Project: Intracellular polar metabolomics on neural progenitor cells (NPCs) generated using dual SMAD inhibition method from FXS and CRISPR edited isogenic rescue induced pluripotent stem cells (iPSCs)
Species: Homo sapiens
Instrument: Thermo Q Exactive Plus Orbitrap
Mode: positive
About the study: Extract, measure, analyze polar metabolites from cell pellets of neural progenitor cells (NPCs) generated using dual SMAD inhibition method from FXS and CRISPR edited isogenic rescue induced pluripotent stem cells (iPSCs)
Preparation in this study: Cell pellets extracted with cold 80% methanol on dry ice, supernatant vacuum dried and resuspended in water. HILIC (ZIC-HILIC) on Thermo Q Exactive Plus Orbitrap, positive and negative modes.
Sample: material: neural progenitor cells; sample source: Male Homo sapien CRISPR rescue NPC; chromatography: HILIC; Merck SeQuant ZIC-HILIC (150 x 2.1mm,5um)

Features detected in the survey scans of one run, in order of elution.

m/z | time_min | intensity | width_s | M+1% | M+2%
860.616 | 1.85 | 1.9e5 | 9 | - | -
783.063 | 1.85 | 1.9e5 | 6 | - | -
538.519 | 1.85 | 1.8e5 | 6 | - | -
777.534 | 1.85 | 1.6e5 | 9 | - | -
763.194 | 1.85 | 1.1e5 | 6 | - | -
791.876 | 1.85 | 9.8e4 | 6 | - | -
806.569 | 1.88 | 4.7e5 | 11 | 51 | -
718.536 | 1.88 | 3.8e5 | 13 | 41 | -
832.583 | 1.88 | 3.0e5 | 10 | 66 | -
733.174 | 1.88 | 2.9e5 | 10 | 107 | -
762.859 | 1.88 | 2.4e5 | 11 | - | -
98.984 | 1.88 | 2.3e5 | 14 | - | -
674.473 | 1.88 | 2.2e5 | 11 | 144 | -
90.066 | 1.88 | 2.0e5 | 11 | - | -
433.331 | 1.88 | 1.7e5 | 7 | - | -
89.842 | 1.88 | 1.7e5 | 9 | - | -
935.644 | 1.88 | 1.2e5 | 7 | - | -
90.290 | 1.88 | 1.1e5 | 6 | - | -
90.178 | 1.88 | 8.9e4 | 6 | - | -
338.341 | 1.90 | 4.6e5 | 11 | - | -
84.396 | 1.90 | 4.6e5 | 10 | - | -
87.511 | 1.90 | 3.9e5 | 11 | - | -
794.603 | 1.90 | 3.3e5 | 13 | 48 | -
768.589 | 1.90 | 3.2e5 | 9 | - | -
84.284 | 1.90 | 2.7e5 | 11 | - | -
466.175 | 1.90 | 2.6e5 | 9 | - | -
770.605 | 1.90 | 2.4e5 | 13 | - | -
796.619 | 1.90 | 2.2e5 | 14 | - | -
87.398 | 1.90 | 1.8e5 | 13 | - | -
87.287 | 1.90 | 1.7e5 | 10 | - | -
86.952 | 1.90 | 1.6e5 | 9 | - | -
449.148 | 1.90 | 1.5e5 | 7 | - | -
84.732 | 1.90 | 1.5e5 | 9 | - | -
84.061 | 1.90 | 1.4e5 | 9 | - | -
864.645 | 1.90 | 1.2e5 | 6 | - | -
702.543 | 1.90 | 1.1e5 | 9 | - | -
190.144 | 1.90 | 9.0e4 | 6 | - | -
744.589 | 1.92 | 4.6e5 | 14 | 58 | -
754.536 | 1.92 | 4.4e5 | 14 | 55 | -
300.198 | 1.92 | 4.4e5 | 11 | 31 | -
728.522 | 1.92 | 4.3e5 | 13 | 62 | -
293.190 | 1.92 | 4.2e5 | 9 | - | -
81.506 | 1.92 | 4.1e5 | 13 | - | -
718.573 | 1.92 | 4.0e5 | 14 | 55 | -
125.000 | 1.92 | 2.7e5 | 17 | - | -
81.170 | 1.92 | 2.5e5 | 10 | - | -
81.393 | 1.92 | 2.3e5 | 13 | - | -
702.506 | 1.92 | 1.8e5 | 9 | - | -
488.358 | 1.95 | 5.0e5 | 10 | 32 | -
449.312 | 1.95 | 4.7e5 | 13 | 36 | -
421.317 | 1.95 | 3.1e5 | 9 | - | -
378.212 | 1.95 | 3.0e5 | 10 | - | -
776.580 | 1.95 | 2.7e5 | 14 | 46 | -
383.279 | 1.95 | 2.2e5 | 10 | - | -
532.384 | 1.95 | 2.0e5 | 9 | - | -
335.279 | 1.95 | 1.8e5 | 6 | - | -
295.226 | 1.95 | 1.7e5 | 6 | - | -
359.164 | 1.95 | 1.7e5 | 7 | - | -
78.504 | 1.95 | 1.1e5 | 7 | - | -
747.608 | 1.97 | 4.9e5 | 17 | - | -
237.112 | 1.97 | 3.5e5 | 9 | - | -
330.227 | 1.97 | 3.0e5 | 9 | - | -
352.320 | 1.97 | 2.8e5 | 11 | - | -
291.253 | 1.97 | 2.7e5 | 7 | - | -
678.505 | 1.97 | 2.2e5 | 9 | - | -
81.618 | 1.97 | 2.1e5 | 14 | - | -
362.217 | 1.97 | 2.1e5 | 9 | - | -
249.112 | 1.97 | 1.7e5 | 6 | - | -
281.102 | 1.99 | 5.2e5 | 9 | - | -
97.065 | 1.99 | 5.1e5 | 10 | - | -
369.169 | 1.99 | 5.1e5 | 10 | - | -
109.101 | 1.99 | 3.6e5 | 10 | - | -
95.086 | 1.99 | 3.4e5 | 11 | - | -
111.081 | 1.99 | 3.4e5 | 11 | - | -
265.107 | 1.99 | 3.1e5 | 7 | - | -
119.086 | 1.99 | 2.8e5 | 10 | - | -
415.320 | 1.99 | 2.8e5 | 10 | - | -
123.117 | 1.99 | 2.7e5 | 9 | - | -
318.191 | 1.99 | 2.6e5 | 10 | - | -
460.269 | 1.99 | 2.6e5 | 9 | - | -
99.044 | 1.99 | 2.3e5 | 10 | - | -
227.127 | 1.99 | 2.2e5 | 11 | - | -
137.096 | 1.99 | 2.1e5 | 9 | - | -
129.055 | 1.99 | 1.5e5 | 7 | - | -
376.233 | 1.99 | 1.5e5 | 6 | - | -
155.107 | 1.99 | 1.2e5 | 6 | - | -
209.059 | 2.02 | 5.1e5 | 7 | - | -
532.341 | 2.02 | 4.7e5 | 7 | - | -
195.138 | 2.02 | 3.5e5 | 9 | - | -
113.060 | 2.02 | 3.2e5 | 9 | - | -
334.186 | 2.02 | 3.0e5 | 7 | - | -
448.232 | 2.02 | 3.0e5 | 10 | - | -
530.287 | 2.02 | 2.1e5 | 7 | - | -
336.201 | 2.02 | 1.8e5 | 6 | - | -
269.211 | 2.02 | 1.5e5 | 9 | - | -
253.179 | 2.02 | 1.3e5 | 6 | - | -
403.174 | 2.04 | 4.0e5 | 9 | - | -
228.196 | 2.04 | 3.6e5 | 7 | - | -
165.091 | 2.04 | 2.8e5 | 7 | - | -
121.101 | 2.04 | 2.7e5 | 9 | - | -
211.133 | 2.04 | 2.6e5 | 6 | - | -
255.158 | 2.07 | 5.8e5 | 7 | - | -
298.186 | 2.07 | 5.1e5 | 7 | - | -
675.543 | 2.07 | 3.4e5 | 11 | - | -
254.196 | 2.07 | 3.3e5 | 7 | - | -
401.159 | 2.07 | 3.1e5 | 9 | - | -
237.133 | 2.07 | 2.4e5 | 6 | - | -
78.175 | 2.07 | 2.4e5 | 11 | - | -
141.091 | 2.07 | 2.1e5 | 9 | - | -
533.340 | 2.09 | 5.9e5 | 10 | - | -
89.060 | 2.09 | 5.7e5 | 9 | - | -
731.604 | 2.09 | 5.7e5 | 10 | 50 | -
530.324 | 2.09 | 5.1e5 | 11 | - | -
813.683 | 2.09 | 4.5e5 | 17 | 56 | -
193.143 | 2.09 | 4.3e5 | 7 | - | -
619.376 | 2.09 | 4.2e5 | 10 | - | -
205.154 | 2.09 | 3.8e5 | 7 | - | -
504.307 | 2.09 | 3.2e5 | 6 | - | -
79.602 | 2.11 | 6.2e5 | 17 | - | -
82.048 | 2.11 | 5.9e5 | 16 | - | -
84.494 | 2.11 | 4.2e5 | 13 | - | -
331.204 | 2.11 | 3.5e5 | 6 | - | -
86.996 | 2.11 | 2.6e5 | 7 | - | -
845.413 | 2.14 | 5.7e5 | 16 | - | -
480.308 | 2.14 | 5.0e5 | 10 | - | -
674.748 | 2.14 | 4.8e5 | 19 | - | -
392.748 | 2.14 | 4.3e5 | 7 | - | -
89.386 | 2.14 | 4.0e5 | 7 | - | -
161.128 | 2.14 | 3.0e5 | 9 | - | -
522.355 | 2.16 | 5.3e5 | 11 | - | -
829.518 | 2.16 | 5.2e5 | 11 | - | -
580.686 | 2.16 | 4.4e5 | 9 | - | -
704.099 | 2.16 | 3.7e5 | 11 | - | -
478.785 | 2.16 | 3.6e5 | 7 | - | -
581.355 | 2.16 | 3.6e5 | 9 | - | -
689.423 | 2.16 | 3.2e5 | 17 | - | -
86.717 | 2.16 | 2.7e5 | 6 | - | -
548.345 | 2.19 | 5.5e5 | 7 | - | -
89.443 | 2.19 | 5.1e5 | 9 | - | -
959.078 | 2.19 | 4.4e5 | 11 | 62 | -
91.833 | 2.19 | 4.4e5 | 7 | - | -
507.978 | 2.19 | 4.2e5 | 11 | - | -
84.607 | 2.19 | 3.9e5 | 11 | - | -
504.319 | 2.19 | 3.5e5 | 11 | - | -
873.543 | 2.19 | 3.4e5 | 13 | - | -
91.888 | 2.19 | 2.8e5 | 6 | - | -
555.352 | 2.19 | 2.6e5 | 16 | - | -
630.859 | 2.19 | 2.6e5 | 13 | - | -
89.498 | 2.19 | 2.5e5 | 7 | - | -
81.825 | 2.19 | 2.3e5 | 6 | - | -
179.107 | 2.19 | 2.3e5 | 14 | - | -
94.334 | 2.19 | 2.2e5 | 10 | - | -
577.366 | 2.19 | 2.2e5 | 13 | - | -
492.634 | 2.21 | 5.7e5 | 16 | - | -
79.715 | 2.21 | 5.3e5 | 14 | - | -
82.161 | 2.21 | 4.9e5 | 10 | - | -
87.052 | 2.21 | 4.5e5 | 10 | - | -
566.678 | 2.21 | 4.0e5 | 13 | - | -
674.885 | 2.21 | 3.4e5 | 14 | - | -
889.439 | 2.21 | 3.1e5 | 19 | - | -
94.279 | 2.21 | 2.0e5 | 9 | - | -
74.823 | 2.23 | 5.7e5 | 9 | - | -
796.476 | 2.23 | 3.8e5 | 16 | - | -
696.899 | 2.23 | 3.5e5 | 10 | 103 | -
752.449 | 2.26 | 6.2e5 | 16 | - | -
74.711 | 2.26 | 6.1e5 | 16 | - | -
72.265 | 2.26 | 5.1e5 | 16 | - | -
72.377 | 2.26 | 5.0e5 | 14 | - | -
477.959 | 2.26 | 4.2e5 | 16 | 90 | -
602.374 | 2.26 | 4.1e5 | 13 | - | -
730.446 | 2.26 | 4.0e5 | 9 | - | -
77.212 | 2.26 | 3.5e5 | 16 | - | -
482.306 | 2.26 | 3.5e5 | 9 | - | -
469.627 | 2.26 | 3.2e5 | 10 | - | -
740.955 | 2.26 | 3.2e5 | 13 | - | -
696.928 | 2.26 | 3.0e5 | 10 | - | -
652.873 | 2.28 | 5.6e5 | 9 | - | -
573.023 | 2.28 | 5.0e5 | 17 | - | -
226.180 | 2.28 | 4.8e5 | 7 | - | -
812.830 | 2.28 | 4.5e5 | 14 | 76 | -
566.345 | 2.28 | 4.3e5 | 16 | - | -
781.801 | 2.28 | 3.7e5 | 14 | - | -
894.042 | 2.28 | 3.4e5 | 16 | - | -
522.653 | 2.28 | 3.4e5 | 19 | - | -
552.004 | 2.28 | 3.3e5 | 14 | - | -
91.833 | 2.28 | 3.2e5 | 9 | - | -
689.088 | 2.28 | 3.0e5 | 10 | - | -
452.779 | 2.28 | 3.0e5 | 10 | - | -
608.846 | 2.28 | 2.8e5 | 7 | - | -
718.911 | 2.28 | 2.5e5 | 11 | - | -
826.162 | 2.28 | 2.4e5 | 7 | - | -
492.969 | 2.30 | 5.9e5 | 13 | - | -
509.804 | 2.30 | 5.5e5 | 7 | - | -
707.920 | 2.30 | 5.5e5 | 16 | 120 | -
704.886 | 2.30 | 4.9e5 | 10 | - | -
801.386 | 2.30 | 4.9e5 | 17 | - | -
660.859 | 2.30 | 4.8e5 | 14 | - | -
752.785 | 2.30 | 4.1e5 | 13 | - | -
727.400 | 2.30 | 4.1e5 | 13 | - | -
793.439 | 2.30 | 4.0e5 | 11 | - | -
